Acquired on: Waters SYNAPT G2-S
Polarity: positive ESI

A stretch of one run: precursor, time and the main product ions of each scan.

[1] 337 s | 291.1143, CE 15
mz | Int.
:--- | :---
291.117 | 271
271.169 | 123
267.183 | 197
261.323 | 194
260.887 | 132
257.083 | 200
245.165 | 148
240.030 | 416
225.752 | 210
216.052 | 223
189.043 | 342
187.028 | 197
147.000 | 119
133.024 | 113
125.099 | 999
125.095 | 211
109.056 | 119
94.008 | 242

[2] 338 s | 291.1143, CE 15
mz | Int.
:--- | :---
291.115 | 921
253.133 | 333
238.207 | 231
233.110 | 487
224.083 | 154
208.185 | 775
189.047 | 211
188.035 | 231
187.029 | 404
176.959 | 199
171.100 | 493
165.011 | 263
143.811 | 199
135.048 | 173
126.084 | 147
125.104 | 292
125.100 | 999
84.078 | 141

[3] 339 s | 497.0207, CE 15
mz | Int.
:--- | :---
480.557 | 496
479.182 | 713
453.149 | 534
412.695 | 426
404.867 | 511
374.291 | 410
363.232 | 565
309.983 | 581
284.858 | 519
278.209 | 488
275.829 | 999
241.300 | 434
240.963 | 573
239.175 | 697
228.883 | 782
180.178 | 503
109.866 | 527
56.966 | 867

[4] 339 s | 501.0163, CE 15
mz | Int.
:--- | :---
444.186 | 622
442.174 | 662
440.192 | 505
424.140 | 789
403.061 | 400
401.749 | 999
370.747 | 326
365.293 | 400
356.372 | 442
330.052 | 315
305.150 | 347
236.176 | 421
190.042 | 347
189.042 | 358
179.039 | 410
126.988 | 620
110.053 | 337
102.085 | 442

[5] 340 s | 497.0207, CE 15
mz | Int.
:--- | :---
460.889 | 663
454.339 | 395
450.109 | 562
446.024 | 462
442.211 | 688
438.143 | 294
434.057 | 529
432.466 | 235
417.156 | 428
363.223 | 327
355.145 | 218
344.093 | 344
338.094 | 260
323.979 | 999
318.114 | 344
224.079 | 479
193.151 | 571
151.999 | 344

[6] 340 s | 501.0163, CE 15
mz | Int.
:--- | :---
446.186 | 92
445.176 | 174
444.183 | 999
444.165 | 230
441.186 | 210
422.117 | 195
388.149 | 92
384.081 | 118
362.903 | 246
342.087 | 113
306.143 | 159
247.129 | 210
236.165 | 123
224.077 | 113
219.134 | 133
207.050 | 169
189.043 | 645
150.079 | 277

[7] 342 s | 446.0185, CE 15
mz | Int.
:--- | :---
420.195 | 96
390.155 | 160
390.134 | 118
389.152 | 535
388.166 | 176
388.150 | 999
387.162 | 438
386.056 | 109
371.113 | 115
355.742 | 89
347.238 | 119
342.954 | 105
222.133 | 473
218.789 | 102
218.744 | 125
211.011 | 113
120.081 | 84
91.073 | 96

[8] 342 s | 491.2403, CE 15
mz | Int.
:--- | :---
491.237 | 180
462.001 | 90
434.170 | 126
434.150 | 150
433.171 | 101
432.170 | 999
429.029 | 88
414.161 | 84
386.305 | 90
323.323 | 128
298.989 | 174
293.163 | 88
259.859 | 139
195.112 | 110
192.094 | 161
135.068 | 92
108.048 | 95
106.058 | 101

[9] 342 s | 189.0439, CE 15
mz | Int.
:--- | :---
189.046 | 231
187.112 | 358
171.035 | 200
147.000 | 999
126.108 | 263
123.862 | 147
119.005 | 263
103.014 | 315
62.986 | 168

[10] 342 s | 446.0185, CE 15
mz | Int.
:--- | :---
416.888 | 146
389.175 | 205
389.149 | 771
388.166 | 283
388.153 | 978
388.143 | 567
387.163 | 999
274.122 | 152
268.158 | 170
239.155 | 146
223.136 | 194
222.132 | 720
206.101 | 155
189.044 | 206
180.087 | 168
165.082 | 330
136.103 | 428
132.000 | 241

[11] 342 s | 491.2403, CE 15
mz | Int.
:--- | :---
491.242 | 472
433.172 | 337
432.170 | 999
415.161 | 94
396.153 | 84
390.151 | 64
386.176 | 68
357.345 | 88
351.667 | 145
347.923 | 138
315.065 | 86
294.145 | 301
263.048 | 62
189.042 | 106
180.985 | 62
149.085 | 70
139.084 | 60
109.079 | 136

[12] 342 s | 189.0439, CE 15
mz | Int.
:--- | :---
189.046 | 440
165.007 | 226
147.001 | 999
146.992 | 250
133.006 | 331
69.028 | 345

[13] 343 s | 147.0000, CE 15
mz | Int.
:--- | :---
143.174 | 471
130.852 | 509
130.827 | 999
69.977 | 603
69.887 | 584
54.928 | 655

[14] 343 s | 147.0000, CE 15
mz | Int.
:--- | :---
139.511 | 979
126.952 | 749
109.369 | 979
88.335 | 999
73.699 | 850

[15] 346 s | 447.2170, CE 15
mz | Int.
:--- | :---
447.223 | 269
433.483 | 108
405.129 | 63
392.195 | 109
390.156 | 106
390.148 | 113
389.151 | 249
388.150 | 999
387.165 | 209
353.877 | 69
308.277 | 90
296.910 | 83
255.177 | 70
249.141 | 64
222.132 | 258
189.046 | 68
165.079 | 131
124.066 | 76

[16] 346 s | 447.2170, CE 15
mz | Int.
:--- | :---
447.220 | 121
428.507 | 79
423.090 | 69
415.125 | 76
393.923 | 65
390.130 | 68
389.158 | 92
389.145 | 160
388.167 | 238
388.149 | 999
387.165 | 276
387.156 | 91
347.716 | 98
315.938 | 83
222.134 | 236
222.128 | 94
165.075 | 122
137.048 | 73

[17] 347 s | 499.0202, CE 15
mz | Int.
:--- | :---
444.180 | 264
418.255 | 396
412.365 | 326
380.259 | 229
376.297 | 250
335.978 | 646
274.141 | 229
261.816 | 243
249.058 | 222
229.037 | 382
189.043 | 999
177.031 | 271
171.973 | 215
155.131 | 250
131.148 | 889
123.910 | 299
88.057 | 306
69.960 | 243

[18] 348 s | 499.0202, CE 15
mz | Int.
:--- | :---
472.746 | 350
444.189 | 453
444.180 | 986
442.179 | 206
441.178 | 258
440.192 | 773
360.131 | 258
278.018 | 278
240.974 | 608
236.158 | 618
229.156 | 340
224.075 | 206
223.080 | 814
211.930 | 330
209.150 | 999
166.129 | 309
156.953 | 288
138.048 | 206

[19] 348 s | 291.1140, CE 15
mz | Int.
:--- | :---
291.115 | 341
287.027 | 406
285.884 | 241
284.893 | 329
246.034 | 694
224.082 | 329
212.114 | 200
205.949 | 411
189.044 | 596
185.978 | 318
132.984 | 200
127.106 | 200
125.097 | 999
120.121 | 335
101.930 | 499
81.063 | 312
67.075 | 235
61.931 | 200

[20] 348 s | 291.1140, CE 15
mz | Int.
:--- | :---
291.114 | 535
285.119 | 142
273.109 | 130
270.839 | 159
239.884 | 355
228.944 | 548
217.052 | 196
213.081 | 222
200.101 | 309
189.042 | 368
188.029 | 105
174.008 | 109
171.103 | 109
147.001 | 176
126.102 | 100
125.097 | 999
93.061 | 117
69.029 | 142

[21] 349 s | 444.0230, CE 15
mz | Int.
:--- | :---
389.150 | 159
388.167 | 477
388.150 | 986
387.232 | 246
387.166 | 999
386.129 | 226
355.939 | 206
345.091 | 152
331.680 | 237
277.272 | 143
250.126 | 143
240.300 | 165
222.135 | 542
193.127 | 167
180.089 | 185
165.079 | 172
164.098 | 149
135.009 | 152

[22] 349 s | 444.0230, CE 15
mz | Int.
:--- | :---
389.148 | 322
388.151 | 999
387.164 | 451
355.128 | 97
353.657 | 56
333.125 | 55
301.954 | 53
294.787 | 170
250.127 | 60
249.138 | 111
222.134 | 365
221.149 | 102
196.083 | 61
165.079 | 80
164.094 | 109
156.055 | 83
121.009 | 60
107.066 | 101

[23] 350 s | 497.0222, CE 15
mz | Int.
:--- | :---
442.160 | 416
439.192 | 407
413.468 | 435
388.108 | 721
373.963 | 472
324.235 | 555
318.248 | 814
282.809 | 389
271.149 | 999
218.910 | 527
213.078 | 527
199.791 | 518
189.044 | 490
151.929 | 638
123.104 | 407
111.875 | 601
103.130 | 379
59.024 | 527

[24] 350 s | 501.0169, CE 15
mz | Int.
:--- | :---
495.196 | 339
489.195 | 321
462.006 | 443
445.180 | 365
444.198 | 400
444.180 | 313
444.162 | 400
354.812 | 521
342.114 | 356
316.043 | 304
284.970 | 316
224.079 | 782
223.988 | 999
198.976 | 452
169.093 | 313
138.051 | 356
107.043 | 573
74.093 | 295

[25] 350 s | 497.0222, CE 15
mz | Int.
:--- | :---
493.430 | 401
487.268 | 539
478.746 | 519
475.253 | 441
469.866 | 431
460.363 | 490
437.158 | 401
433.683 | 206
418.979 | 411
394.679 | 421
379.070 | 920
340.002 | 196
272.204 | 999
230.212 | 215
218.122 | 353
189.042 | 676
179.092 | 215
74.092 | 293

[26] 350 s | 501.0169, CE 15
mz | Int.
:--- | :---
471.732 | 233
464.333 | 522
459.170 | 247
456.706 | 461
444.194 | 174
444.180 | 999
443.184 | 128
441.174 | 356
387.887 | 161
378.935 | 152
336.968 | 180
334.747 | 337
291.048 | 142
282.154 | 190
279.303 | 200
207.132 | 461
193.116 | 133
167.079 | 190

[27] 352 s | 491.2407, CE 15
mz | Int.
:--- | :---
491.239 | 447
463.757 | 153
461.350 | 261
434.173 | 98
433.172 | 255
432.174 | 999
424.145 | 112
352.687 | 84
332.720 | 107
324.855 | 91
294.149 | 285
232.180 | 100
192.100 | 91
191.089 | 208
163.090 | 100
123.071 | 88
122.058 | 167
110.100 | 88

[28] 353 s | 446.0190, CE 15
mz | Int.
:--- | :---
421.050 | 50
420.685 | 56
417.311 | 73
402.864 | 65
389.173 | 52
389.152 | 144
388.150 | 999
387.168 | 331
376.268 | 66
361.959 | 97
350.668 | 49
336.071 | 44
245.859 | 47
222.130 | 263
209.023 | 77
166.081 | 57
147.002 | 55
137.060 | 51

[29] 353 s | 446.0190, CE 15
mz | Int.
:--- | :---
390.145 | 51
389.173 | 59
389.158 | 97
389.151 | 201
388.171 | 224
388.149 | 999
387.164 | 354
325.008 | 98
302.259 | 62
258.054 | 71
242.067 | 58
222.130 | 76
204.098 | 87
165.081 | 133
146.086 | 72
123.062 | 49
120.074 | 80
119.078 | 73

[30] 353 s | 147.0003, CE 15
mz | Int.
:--- | :---
145.382 | 585
144.523 | 926
143.494 | 353
142.886 | 999
135.384 | 487
126.088 | 390
114.704 | 926
104.430 | 426
98.302 | 338
73.466 | 634
69.323 | 682
69.056 | 353
59.377 | 597
55.357 | 390
53.660 | 585
52.448 | 339
51.335 | 426
50.173 | 350

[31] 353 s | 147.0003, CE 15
mz | Int.
:--- | :---
115.757 | 999
97.777 | 806
74.092 | 403

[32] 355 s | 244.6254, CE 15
mz | Int.
:--- | :---
236.898 | 574
234.084 | 361
232.822 | 999
226.912 | 521
219.143 | 414
217.094 | 361
200.803 | 287
189.046 | 542
161.812 | 255
147.000 | 244
146.084 | 202
143.832 | 223
142.075 | 584
125.858 | 584
124.068 | 340
68.965 | 266
64.951 | 861
58.951 | 510

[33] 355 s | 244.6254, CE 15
mz | Int.
:--- | :---
230.163 | 195
223.936 | 336
213.794 | 133
208.054 | 203
207.066 | 148
207.053 | 172
206.101 | 148
205.112 | 250
191.821 | 273
189.044 | 195
184.170 | 117
158.949 | 140
145.087 | 164
141.169 | 999
126.084 | 288
125.006 | 515
123.045 | 133
119.117 | 304

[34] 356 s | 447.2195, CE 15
mz | Int.
:--- | :---
447.216 | 111
416.337 | 84
391.162 | 111
390.153 | 180
389.153 | 170
388.164 | 206
388.149 | 999
387.167 | 130
378.820 | 103
333.270 | 160
326.291 | 85
310.691 | 138
223.138 | 97
222.140 | 131
222.132 | 541
189.045 | 142
153.953 | 142
86.002 | 131

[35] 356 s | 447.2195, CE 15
mz | Int.
:--- | :---
447.216 | 177
430.845 | 55
390.170 | 55
390.155 | 67
390.127 | 74
389.143 | 66
388.150 | 999
387.168 | 173
387.161 | 121
335.131 | 59
270.069 | 61
250.146 | 69
222.133 | 390
182.059 | 93
165.077 | 104
164.096 | 59
142.090 | 110
112.068 | 61

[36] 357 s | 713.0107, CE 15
mz | Int.
:--- | :---
658.737 | 60
431.520 | 59
342.018 | 135
340.021 | 670
338.025 | 539
336.029 | 105
289.018 | 69
287.022 | 169
286.023 | 52
285.025 | 371
283.027 | 158
232.027 | 88
217.206 | 52
194.057 | 70
181.025 | 197
179.027 | 999
177.030 | 459
115.125 | 54

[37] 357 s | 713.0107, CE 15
mz | Int.
:--- | :---
548.329 | 58
448.021 | 52
438.075 | 65
417.336 | 61
393.018 | 70
344.018 | 46
342.019 | 226
340.023 | 719
338.024 | 712
336.028 | 54
289.017 | 43
287.022 | 293
285.025 | 288
232.029 | 56
194.053 | 47
181.025 | 311
179.028 | 999
177.031 | 708

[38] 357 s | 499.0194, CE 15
mz | Int.
:--- | :---
484.450 | 432
478.423 | 542
463.307 | 652
444.185 | 999
439.755 | 711
424.706 | 618
419.883 | 754
413.470 | 643
407.852 | 593
355.087 | 390
335.260 | 525
322.123 | 415
304.063 | 491
191.041 | 449
189.043 | 415
171.188 | 500
142.114 | 432
96.965 | 356

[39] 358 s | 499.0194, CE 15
mz | Int.
:--- | :---
497.267 | 632
474.285 | 316
444.177 | 469
442.188 | 469
441.190 | 469
432.188 | 489
409.298 | 560
402.177 | 469
387.902 | 469
382.756 | 999
374.168 | 714
363.895 | 367
308.815 | 479
230.070 | 296
209.111 | 489
139.063 | 408
133.928 | 347
101.069 | 520

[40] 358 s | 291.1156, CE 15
mz | Int.
:--- | :---
284.143 | 327
258.880 | 346
253.870 | 278
240.087 | 229
238.880 | 229
229.106 | 185
226.141 | 463
216.256 | 395
216.052 | 249
200.038 | 551
185.792 | 317
172.105 | 288
171.104 | 210
169.156 | 171
167.212 | 419
125.100 | 999
74.091 | 200
57.054 | 283

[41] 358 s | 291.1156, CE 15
mz | Int.
:--- | :---
291.113 | 999
281.041 | 441
274.871 | 448
252.271 | 282
221.244 | 255
220.086 | 372
193.134 | 241
190.050 | 411
189.047 | 299
189.040 | 229
188.028 | 303
187.026 | 241
171.097 | 269
126.103 | 400
126.013 | 241
125.098 | 964
93.059 | 764
87.066 | 661

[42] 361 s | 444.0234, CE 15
mz | Int.
:--- | :---
440.406 | 87
423.843 | 97
388.167 | 182
388.149 | 999
387.165 | 924
385.150 | 95
371.790 | 169
355.283 | 108
274.285 | 91
268.138 | 176
267.151 | 106
267.084 | 97
249.142 | 95
222.134 | 741
209.057 | 97
189.091 | 72
152.102 | 104
123.094 | 108

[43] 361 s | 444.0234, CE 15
mz | Int.
:--- | :---
389.152 | 125
388.150 | 999
387.166 | 704
386.138 | 82
356.656 | 86
339.050 | 91
264.888 | 83
222.134 | 192
211.083 | 86
194.109 | 134
194.104 | 93
193.119 | 86
165.081 | 181
137.084 | 108
136.105 | 98
122.052 | 91
121.091 | 89
97.096 | 160

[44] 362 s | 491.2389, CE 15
mz | Int.
:--- | :---
491.238 | 517
461.198 | 171
433.182 | 527
433.173 | 373
432.176 | 999
432.167 | 890
425.148 | 153
414.160 | 184
410.787 | 293
395.212 | 167
389.888 | 149
360.036 | 235
359.436 | 163
350.774 | 136
345.008 | 157
294.149 | 294
207.054 | 145
163.102 | 182

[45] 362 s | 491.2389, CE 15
mz | Int.
:--- | :---
491.242 | 214
491.234 | 76
435.171 | 75
434.182 | 82
433.171 | 158
433.126 | 78
432.171 | 999
425.813 | 79
423.024 | 191
420.871 | 94
414.163 | 190
358.713 | 99
316.898 | 86
314.200 | 76
294.151 | 125
293.166 | 85
278.114 | 76
266.158 | 136

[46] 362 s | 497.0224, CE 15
mz | Int.
:--- | :---
494.762 | 462
459.331 | 339
445.238 | 363
432.303 | 330
426.737 | 801
384.687 | 710
377.384 | 512
344.305 | 479
337.339 | 603
334.020 | 355
316.189 | 347
311.351 | 380
264.319 | 561
256.887 | 685
166.051 | 355
155.074 | 454
135.979 | 330
80.112 | 999

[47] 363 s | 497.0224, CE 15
mz | Int.
:--- | :---
467.198 | 638
449.959 | 322
434.423 | 184
431.657 | 309
398.941 | 270
393.386 | 197
371.823 | 999
357.758 | 453
353.736 | 131
315.068 | 217
313.279 | 513
264.208 | 210
224.177 | 184
220.119 | 184
213.089 | 131
182.130 | 230
141.102 | 184
139.086 | 276

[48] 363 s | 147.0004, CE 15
mz | Int.
:--- | :---
138.871 | 999
126.976 | 260
126.969 | 410
68.892 | 192
66.952 | 219

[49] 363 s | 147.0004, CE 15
mz | Int.
:--- | :---
147.001 | 999
71.502 | 852
63.768 | 235

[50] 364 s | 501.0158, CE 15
mz | Int.
:--- | :---
489.257 | 355
465.342 | 280
449.039 | 355
445.181 | 414
444.188 | 618
436.740 | 271
426.161 | 351
409.101 | 644
378.880 | 289
268.079 | 999
247.055 | 275
224.078 | 586
212.232 | 444
189.044 | 346
163.128 | 320
148.043 | 351
84.052 | 298
81.104 | 266

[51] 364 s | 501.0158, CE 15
mz | Int.
:--- | :---
460.521 | 215
446.184 | 306
445.189 | 210
444.177 | 999
423.000 | 278
403.176 | 266
401.738 | 402
383.317 | 782
378.918 | 283
368.743 | 187
368.118 | 414
365.685 | 198
289.081 | 510
273.136 | 493
262.833 | 357
193.117 | 374
189.040 | 312
122.054 | 323

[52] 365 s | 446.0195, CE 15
mz | Int.
:--- | :---
425.081 | 174
390.161 | 143
389.151 | 452
388.154 | 534
388.146 | 999
387.167 | 628
373.828 | 152
303.031 | 163
245.772 | 138
225.830 | 322
222.132 | 818
208.063 | 241
165.079 | 322
144.160 | 206
137.085 | 197
137.061 | 147
122.836 | 127
117.139 | 198

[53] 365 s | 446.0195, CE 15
mz | Int.
:--- | :---
441.969 | 98
390.150 | 113
390.126 | 88
389.151 | 441
388.172 | 121
388.149 | 999
387.167 | 641
387.145 | 75
386.157 | 145
338.139 | 103
300.299 | 80
250.126 | 100
249.142 | 190
222.132 | 482
207.160 | 255
194.101 | 127
189.040 | 110
149.090 | 121

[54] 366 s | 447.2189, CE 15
mz | Int.
:--- | :---
447.219 | 298
389.149 | 332
388.152 | 999
388.143 | 373
387.173 | 284
387.159 | 225
381.669 | 187
322.880 | 137
305.812 | 142
287.710 | 183
250.147 | 187
224.133 | 208
222.133 | 358
213.199 | 140
197.844 | 187
168.073 | 144
165.079 | 283
103.018 | 129

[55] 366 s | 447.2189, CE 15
mz | Int.
:--- | :---
447.216 | 128
399.156 | 73
390.149 | 104
390.129 | 112
389.148 | 286
388.168 | 167
388.149 | 999
387.168 | 112
387.161 | 59
370.135 | 58
268.137 | 134
222.136 | 206
189.043 | 82
166.088 | 69
165.078 | 100
146.997 | 54
137.085 | 53
119.076 | 50

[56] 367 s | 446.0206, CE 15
mz | Int.
:--- | :---
425.240 | 94
389.150 | 158
388.171 | 60
388.149 | 999
387.171 | 155
377.832 | 89
369.343 | 78
305.223 | 80
282.978 | 100
223.137 | 67
222.136 | 136
222.132 | 294
193.118 | 77
179.082 | 67
165.079 | 63
165.014 | 60
67.051 | 62
53.003 | 104

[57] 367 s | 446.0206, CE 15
mz | Int.
:--- | :---
438.059 | 286
389.157 | 351
389.149 | 513
388.176 | 127
388.152 | 702
388.146 | 411
387.168 | 999
250.119 | 116
249.143 | 129
223.136 | 120
223.125 | 96
222.132 | 606
165.079 | 154
164.095 | 175
164.064 | 94
148.104 | 93
137.087 | 105
134.090 | 123

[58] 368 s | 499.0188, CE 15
mz | Int.
:--- | :---
496.137 | 373
495.809 | 516
459.562 | 263
441.930 | 450
440.144 | 999
427.288 | 478
406.907 | 346
404.338 | 329
391.002 | 335
368.449 | 752
344.420 | 252
330.235 | 521
298.088 | 258
282.165 | 269
275.961 | 384
273.309 | 483
224.082 | 538
144.977 | 274

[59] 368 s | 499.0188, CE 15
mz | Int.
:--- | :---
446.030 | 755
445.214 | 383
444.184 | 662
440.183 | 453
438.107 | 349
432.177 | 395
421.766 | 418
403.774 | 685
371.288 | 999
331.775 | 453
313.665 | 546
243.773 | 500
224.079 | 323
224.073 | 409
219.085 | 349
191.176 | 465
181.023 | 453
171.140 | 453

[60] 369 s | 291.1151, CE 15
mz | Int.
:--- | :---
291.115 | 353
282.185 | 284
281.220 | 232
247.903 | 329
233.992 | 228
231.970 | 163
230.778 | 474
229.203 | 228
224.081 | 163
211.775 | 135
203.985 | 588
189.047 | 453
187.027 | 135
142.873 | 294
125.098 | 999
122.892 | 239
75.918 | 138
70.917 | 298

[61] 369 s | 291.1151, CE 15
mz | Int.
:--- | :---
291.113 | 601
264.101 | 550
260.939 | 132
253.763 | 203
224.080 | 305
214.035 | 323
207.054 | 227
189.047 | 347
184.009 | 132
171.098 | 490
146.995 | 263
146.090 | 191
136.064 | 389
132.075 | 144
126.099 | 155
125.099 | 999
110.090 | 245
107.005 | 142

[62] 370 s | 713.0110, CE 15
mz | Int.
:--- | :---
544.180 | 98
351.687 | 78
342.018 | 250
340.021 | 579
338.027 | 568
336.029 | 76
289.018 | 170
287.022 | 332
286.026 | 90
285.026 | 413
283.025 | 139
240.109 | 67
234.023 | 93
196.058 | 70
181.024 | 370
179.027 | 999
177.031 | 751
143.054 | 116

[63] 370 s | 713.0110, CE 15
mz | Int.
:--- | :---
579.144 | 49
391.022 | 36
342.020 | 210
340.022 | 562
338.025 | 314
336.027 | 75
289.020 | 65
287.022 | 145
285.027 | 211
283.030 | 98
232.029 | 46
232.022 | 38
230.026 | 33
181.985 | 64
181.025 | 187
179.028 | 999
177.030 | 356
149.812 | 32

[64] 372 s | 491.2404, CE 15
mz | Int.
:--- | :---
491.240 | 163
476.908 | 104
462.392 | 133
450.366 | 160
433.176 | 606
432.172 | 999
418.707 | 124
394.066 | 146
386.166 | 111
374.957 | 241
310.939 | 150
296.312 | 146
275.078 | 119
241.771 | 194
203.144 | 130
140.161 | 101
109.953 | 124
99.856 | 206

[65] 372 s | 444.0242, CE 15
mz | Int.
:--- | :---
425.746 | 76
397.859 | 66
389.146 | 150
388.152 | 880
387.167 | 999
385.157 | 66
356.326 | 105
339.058 | 160
268.044 | 64
250.148 | 68
222.132 | 534
192.088 | 78
183.087 | 63
165.079 | 149
164.096 | 143
134.089 | 60
112.068 | 66
95.068 | 59

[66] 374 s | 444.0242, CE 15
mz | Int.
:--- | :---
429.904 | 179
389.149 | 141
388.168 | 157
388.150 | 999
387.163 | 510
385.143 | 108
267.152 | 106
250.148 | 101
249.141 | 353
222.133 | 257
215.057 | 108
166.085 | 146
143.109 | 198
125.087 | 108
122.950 | 125
119.077 | 163
117.130 | 112
84.040 | 137

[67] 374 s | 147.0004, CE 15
mz | Int.
:--- | :---
138.991 | 608
118.145 | 565
92.042 | 203
67.050 | 536
64.055 | 999
54.023 | 825

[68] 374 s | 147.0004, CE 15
mz | Int.
:--- | :---
131.864 | 454
115.827 | 454
77.731 | 999
59.338 | 526

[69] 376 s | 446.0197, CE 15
mz | Int.
:--- | :---
418.164 | 121
390.143 | 100
389.172 | 97
389.157 | 251
389.150 | 208
388.167 | 128
388.151 | 999
387.164 | 550
385.155 | 133
384.315 | 126
384.040 | 166
289.259 | 117
260.737 | 102
222.133 | 479
218.850 | 126
195.108 | 83
165.079 | 222
123.071 | 95

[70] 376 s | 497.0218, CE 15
mz | Int.
:--- | :---
444.865 | 572
441.182 | 359
438.102 | 592
419.167 | 679
411.692 | 349
410.726 | 737
407.417 | 407
393.399 | 727
380.217 | 601
370.171 | 262
334.157 | 301
316.766 | 310
311.803 | 223
272.198 | 572
224.073 | 727
203.212 | 417
194.147 | 999
108.076 | 427

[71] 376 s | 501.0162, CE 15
mz | Int.
:--- | :---
466.821 | 446
460.249 | 638
453.289 | 383
445.204 | 627
445.187 | 499
445.174 | 514
441.195 | 398
422.943 | 924
389.918 | 553
345.070 | 500
333.956 | 414
303.103 | 425
271.148 | 414
236.161 | 372
203.089 | 404
189.040 | 383
151.114 | 999
96.073 | 924

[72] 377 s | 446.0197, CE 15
mz | Int.
:--- | :---
390.159 | 81
390.151 | 72
389.149 | 508
388.170 | 90
388.149 | 999
387.167 | 756
317.338 | 251
267.151 | 71
222.132 | 233
221.153 | 52
183.092 | 69
166.084 | 79
166.077 | 48
165.081 | 115
164.094 | 119
121.024 | 82
119.076 | 66
97.059 | 104

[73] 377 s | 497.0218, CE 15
mz | Int.
:--- | :---
456.153 | 549
440.186 | 366
436.011 | 394
424.161 | 549
423.204 | 281
409.783 | 211
396.141 | 999
395.180 | 211
381.042 | 253
323.977 | 676
239.091 | 267
207.058 | 535
181.027 | 239
167.084 | 450
117.104 | 281

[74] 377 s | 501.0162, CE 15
mz | Int.
:--- | :---
451.047 | 438
445.168 | 445
444.185 | 999
444.165 | 278
426.167 | 107
402.174 | 166
380.984 | 358
354.128 | 182
310.090 | 155
306.149 | 593
282.157 | 208
265.133 | 187
248.118 | 123
236.160 | 230
231.086 | 278
208.114 | 171
193.117 | 117
131.076 | 224
